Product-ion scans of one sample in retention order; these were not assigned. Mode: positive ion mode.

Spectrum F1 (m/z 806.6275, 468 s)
strong (>30%): 806.632
medium (5-30%): 184.074 389.304 665.587 748.622
weak (<5%): 386.278 387.281 415.319 418.311 504.845 586.589 604.579 604.607 623.505 747.487 766.556 777.103 788.565 804.076

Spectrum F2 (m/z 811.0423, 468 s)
strong (>30%): 627.587 751.578
medium (5-30%): 184.073 626.583 750.578 752.580

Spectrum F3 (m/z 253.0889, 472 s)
strong (>30%): 59.063 116.969 195.036
medium (5-30%): 134.980 253.091

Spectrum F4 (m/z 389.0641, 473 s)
strong (>30%): 195.036
medium (5-30%): 116.968 371.055 389.064

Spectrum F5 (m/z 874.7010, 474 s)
strong (>30%): 184.073 816.653

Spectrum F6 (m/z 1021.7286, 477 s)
strong (>30%): 827.687
medium (5-30%): 184.074 1021.717
weak (<5%): 826.661

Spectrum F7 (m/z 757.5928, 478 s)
strong (>30%): 757.589
medium (5-30%): 184.074 337.275 338.275 420.322 421.337 616.573
weak (<5%): 59.063 217.026 322.345 335.329 336.339 338.298 361.299 365.302 366.315 420.360 461.282 594.593 616.596 739.607 755.143

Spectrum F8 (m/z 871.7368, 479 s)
strong (>30%): 813.683
medium (5-30%): 184.073 871.736

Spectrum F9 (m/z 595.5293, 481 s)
strong (>30%): 313.273 339.289 577.518 577.572 595.527
medium (5-30%): 264.268 265.272 559.560

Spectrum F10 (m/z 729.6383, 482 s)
strong (>30%): 59.064 337.274 669.486
medium (5-30%): 116.107 184.070 296.199 313.286 314.282 495.264 540.446 577.524 609.456 633.468 633.500 668.480 669.453 712.510
weak (<5%): 712.566

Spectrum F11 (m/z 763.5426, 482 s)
strong (>30%): 184.073 195.036
medium (5-30%): 116.968 185.079 617.511 763.541

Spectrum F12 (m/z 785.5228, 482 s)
strong (>30%): 184.072 217.020 591.500 767.659
medium (5-30%): 185.081 236.238 264.273 265.271 587.604 605.607 644.625
weak (<5%): 589.631 604.594

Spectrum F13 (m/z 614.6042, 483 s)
strong (>30%): 314.279 340.294 579.526
medium (5-30%): 313.275 315.282 339.291 341.297 597.536

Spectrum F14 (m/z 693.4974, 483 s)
strong (>30%): 321.213 633.475
medium (5-30%): 295.196 339.221 377.237 576.579
weak (<5%): 313.272

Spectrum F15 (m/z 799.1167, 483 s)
strong (>30%): 184.075 217.016 411.045 605.079 799.110
medium (5-30%): 587.062 617.514 780.661 781.648
weak (<5%): 185.080 739.480

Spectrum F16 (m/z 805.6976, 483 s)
strong (>30%): 805.693
medium (5-30%): 184.074 185.077
weak (<5%): 186.079 187.082 211.033 306.287 622.486 747.562 762.557 762.583 787.665 787.708 788.537 801.673 802.718 803.118

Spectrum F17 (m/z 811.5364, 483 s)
strong (>30%): 217.018 617.511 631.623 793.673
medium (5-30%): 184.074 262.253 263.257 613.609
weak (<5%): 630.621

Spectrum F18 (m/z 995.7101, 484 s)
strong (>30%): 801.686
medium (5-30%): 184.074 995.716

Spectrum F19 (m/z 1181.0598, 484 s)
strong (>30%): 551.505 577.516 612.555
medium (5-30%): 313.273 339.290 586.548 595.538 1181.071

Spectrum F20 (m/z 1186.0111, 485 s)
strong (>30%): 591.493 617.512 1186.016

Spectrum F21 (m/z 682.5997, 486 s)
strong (>30%): 682.605
medium (5-30%): 88.077 609.405 664.633 665.456
weak (<5%): 59.062 62.062 100.114 339.293 369.347 383.307 497.265 552.318 553.346 577.577 595.619 608.394 646.606 647.527 647.554

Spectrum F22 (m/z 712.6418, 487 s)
strong (>30%): 677.608
medium (5-30%): 341.307 411.344 439.341 453.355 467.376 695.604 695.642
weak (<5%): 337.316

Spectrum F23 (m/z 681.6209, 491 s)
strong (>30%): 608.395 664.453
medium (5-30%): 59.062 495.257 496.267 551.323 552.333 621.036 664.524

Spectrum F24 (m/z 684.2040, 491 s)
strong (>30%): 684.202
medium (5-30%): 341.020 355.068 429.089
weak (<5%): 147.064 207.034 221.083 267.001 281.050 295.102 324.983 400.983 445.130 649.574

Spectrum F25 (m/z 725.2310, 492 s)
strong (>30%): 427.011 603.028 621.044 643.532 725.230
medium (5-30%): 59.062 195.036 542.484 665.009
weak (<5%): 324.907 444.999 445.029

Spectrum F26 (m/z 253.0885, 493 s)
strong (>30%): 59.063 116.969 195.037
medium (5-30%): 134.978 253.088

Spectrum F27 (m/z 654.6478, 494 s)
strong (>30%): 637.305 654.644
medium (5-30%): 59.064 581.237 596.598 636.608
weak (<5%): 60.065 296.297 618.626 636.583 637.341

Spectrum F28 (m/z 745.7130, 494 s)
strong (>30%): 184.073 628.610 646.606 710.600
medium (5-30%): 262.249 262.270 264.272 313.282 341.304 370.301 398.336 428.313 604.550 610.591 628.577 628.649 685.428 685.505
weak (<5%): 598.606

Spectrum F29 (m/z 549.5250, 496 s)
strong (>30%): 149.059 420.354 476.418
medium (5-30%): 107.050 108.052 150.063 163.113 167.071 168.073 419.354 475.418 532.471 532.493

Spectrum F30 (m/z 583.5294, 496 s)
strong (>30%): 195.038 371.047 389.067 565.510 565.535
medium (5-30%): 311.006 327.284 341.291 371.067 543.826 565.099 583.529
weak (<5%): 116.968 313.270

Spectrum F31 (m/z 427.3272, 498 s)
strong (>30%): 418.324 427.331
medium (5-30%): 162.947 264.268
weak (<5%): 118.921 184.076 195.039 222.019 222.032 232.982 232.995 240.035 262.981 295.204 344.997 376.374 406.329

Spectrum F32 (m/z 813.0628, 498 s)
strong (>30%): 184.073 632.632 794.688
medium (5-30%): 264.267 278.285 602.625 614.621 631.629 650.642 750.596 794.734 795.708 809.576 809.645 810.658
weak (<5%): 185.074 787.664 788.618 788.671 810.594

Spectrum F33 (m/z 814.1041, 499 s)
strong (>30%): 184.073
weak (<5%): 795.669

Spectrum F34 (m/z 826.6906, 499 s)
strong (>30%): 778.608 815.701
medium (5-30%): 184.073 654.610 816.706

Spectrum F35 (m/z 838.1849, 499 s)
strong (>30%): 654.617 655.618 778.607 779.611
medium (5-30%): 838.187

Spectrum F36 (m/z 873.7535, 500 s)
strong (>30%): 815.697
medium (5-30%): 184.073 873.751

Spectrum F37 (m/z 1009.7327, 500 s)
strong (>30%): 815.699
medium (5-30%): 184.074 1009.726

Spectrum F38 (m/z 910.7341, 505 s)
strong (>30%): 852.687
medium (5-30%): 184.073 492.373 850.643

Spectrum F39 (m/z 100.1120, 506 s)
strong (>30%): 55.057 83.088 100.115

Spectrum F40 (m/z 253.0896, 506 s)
strong (>30%): 59.063 116.969 195.037
medium (5-30%): 134.978 253.089

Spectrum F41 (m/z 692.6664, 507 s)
strong (>30%): 59.064 280.273 616.592 619.518 619.548 657.564 674.650 675.566
medium (5-30%): 262.254 263.235 291.272 379.306 395.317 674.676

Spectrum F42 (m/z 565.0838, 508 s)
strong (>30%): 371.055
medium (5-30%): 195.036 310.999 329.007 565.083

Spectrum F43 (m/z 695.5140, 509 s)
strong (>30%): 580.534 635.493 695.515
medium (5-30%): 295.195 323.226
weak (<5%): 341.235 351.217 379.254

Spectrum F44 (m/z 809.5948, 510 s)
strong (>30%): 809.589
medium (5-30%): 184.073 626.519 750.574
weak (<5%): 185.071 195.041 310.313 362.288 578.535 604.544 626.581 626.645 732.560 749.498 750.485 750.521 766.584 792.556 792.662 792.725 806.991 807.079

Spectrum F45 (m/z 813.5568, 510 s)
strong (>30%): 184.074 217.018 619.525
medium (5-30%): 795.686 813.562

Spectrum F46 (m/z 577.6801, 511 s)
strong (>30%): 195.037 239.243 525.912 559.551 575.679
medium (5-30%): 79.057 89.063 95.088 116.966 121.110 133.079 151.153 228.203 383.352 383.375 497.428 500.919 541.314 560.528

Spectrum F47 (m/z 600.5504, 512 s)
strong (>30%): 565.518 582.545
medium (5-30%): 252.271 313.276 315.280 341.304 369.355 370.356 371.358 383.321 415.254 439.379
weak (<5%): 283.262 327.249 327.286 355.283 411.349

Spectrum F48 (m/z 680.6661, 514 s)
strong (>30%): 663.451 680.668
medium (5-30%): 59.062 495.269 551.330 607.395
weak (<5%): 575.503 604.600

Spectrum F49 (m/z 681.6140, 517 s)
strong (>30%): 59.063 681.616
medium (5-30%): 664.459
weak (<5%): 496.269 552.331 608.398

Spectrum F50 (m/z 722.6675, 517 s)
strong (>30%): 722.659
medium (5-30%): 100.113 662.510
weak (<5%): 59.063 83.087 282.278 321.211 322.213 369.352 377.233 581.538 605.604 607.568 623.617 705.492

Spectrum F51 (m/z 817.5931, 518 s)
strong (>30%): 184.073 195.036 817.598
medium (5-30%): 185.077
weak (<5%): 116.968

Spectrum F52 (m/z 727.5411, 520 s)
strong (>30%): 645.540
medium (5-30%): 667.506
weak (<5%): 253.096 710.631

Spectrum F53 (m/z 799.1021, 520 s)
strong (>30%): 217.019 411.048 605.076
medium (5-30%): 587.060 799.106

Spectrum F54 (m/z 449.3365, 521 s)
strong (>30%): 59.063 195.033 196.040 255.002 255.092 255.193 373.061
medium (5-30%): 100.117 116.966 117.969 197.035 268.931 272.976 344.995 389.057 391.098 419.301

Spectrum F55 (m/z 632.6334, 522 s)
strong (>30%): 632.630
medium (5-30%): 266.285 593.540 597.563 614.623
weak (<5%): 262.250 263.252 268.306 286.315 327.290 341.303 366.389 533.343

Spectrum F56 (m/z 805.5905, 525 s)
strong (>30%): 184.073 195.037 341.302 359.311 360.319 429.256 430.251 805.601
medium (5-30%): 185.078 342.317 343.306 359.328 428.247 430.225 659.630 667.501 743.465 745.518 745.599 770.550 788.599 803.047

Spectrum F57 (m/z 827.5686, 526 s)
strong (>30%): 184.072 217.018 633.535 827.566
medium (5-30%): 184.095 732.561 767.543 767.604 809.692
weak (<5%): 431.307 468.374 633.607 686.639 765.581 767.638

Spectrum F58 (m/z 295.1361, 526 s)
strong (>30%): 116.968 195.036 237.083
medium (5-30%): 134.978 196.039
weak (<5%): 295.138

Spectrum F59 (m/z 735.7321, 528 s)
strong (>30%): 618.615
medium (5-30%): 250.252 264.269 600.609 636.631 735.733

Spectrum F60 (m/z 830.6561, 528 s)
strong (>30%): 184.074 195.036
weak (<5%): 116.967 185.075 618.618

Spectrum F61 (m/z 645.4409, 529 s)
strong (>30%): 645.444
medium (5-30%): 342.310 343.312 610.572
weak (<5%): 341.304 344.315 345.164 439.274 589.384 609.568

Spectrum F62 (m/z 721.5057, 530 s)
strong (>30%): 721.495
medium (5-30%): 451.223 580.542
weak (<5%): 59.062 195.040 347.296 348.283 348.308 369.357 370.353 527.229 579.547 580.496 603.632 604.586 604.638 648.561 657.663 661.472 663.503 686.596 704.582

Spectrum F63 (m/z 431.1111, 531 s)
strong (>30%): 195.036 237.084
medium (5-30%): 116.968 431.112

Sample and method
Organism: Homo sapiens
Material: fasted plasma
Clinical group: healthy control
Method: positive mode QTOF
Title: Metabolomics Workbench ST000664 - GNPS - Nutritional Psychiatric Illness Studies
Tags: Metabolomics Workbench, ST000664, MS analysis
